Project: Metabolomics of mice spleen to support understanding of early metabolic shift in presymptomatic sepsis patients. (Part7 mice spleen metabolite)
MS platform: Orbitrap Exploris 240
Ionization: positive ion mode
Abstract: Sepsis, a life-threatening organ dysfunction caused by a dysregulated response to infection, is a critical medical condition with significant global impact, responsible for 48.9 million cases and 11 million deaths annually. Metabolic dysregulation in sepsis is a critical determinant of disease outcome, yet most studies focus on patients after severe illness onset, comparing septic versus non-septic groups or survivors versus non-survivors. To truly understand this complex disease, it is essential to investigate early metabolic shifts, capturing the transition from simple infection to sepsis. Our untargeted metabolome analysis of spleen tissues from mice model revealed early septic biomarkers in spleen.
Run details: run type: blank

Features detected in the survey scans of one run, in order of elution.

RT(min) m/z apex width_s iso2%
6.82 131.052 1.2e5 3 -
6.82 594.369 8.8e4 3 -
6.82 283.152 6.5e4 19 -
6.82 192.102 4.8e4 12 -
6.82 153.127 4.6e4 5 -
6.82 213.149 3.2e4 9 -
6.82 251.185 2.9e4 8 -
6.83 304.696 2.4e5 3 -
6.83 504.302 2.1e5 3 -
6.83 296.183 1.8e5 3 -
6.83 350.217 1.7e5 3 -
6.83 333.699 1.4e5 3 -
6.83 143.070 1.1e5 4 -
6.83 313.210 5.8e4 3 -
6.83 532.710 3.2e4 28 -
6.85 125.096 2.5e5 19 -
6.85 152.107 2.2e5 3 -
6.85 202.144 2.2e5 4 -
6.85 142.123 1.8e5 3 -
6.85 135.080 1.6e5 3 -
6.85 203.128 1.0e5 4 -
6.85 182.118 8.4e4 5 -
6.85 97.101 8.1e4 8 -
6.85 756.148 7.6e4 3 -
6.85 231.123 7.2e4 5 -
6.85 274.165 4.9e4 4 -
6.85 454.767 4.8e4 46 -
6.85 260.149 2.9e4 29 -
6.86 232.154 3.3e5 3 -
6.86 153.091 2.8e5 8 -
6.86 214.144 2.1e5 3 -
6.86 154.123 1.2e5 5 -
6.86 446.296 9.1e4 3 -
6.86 254.138 6.2e4 4 -
6.86 150.112 4.5e4 68 -
6.86 152.969 4.0e4 79 -
6.86 129.048 3.1e4 75 -
6.86 197.128 2.6e4 5 -
6.87 229.107 5.8e4 7 -
6.87 185.165 3.3e4 3 -
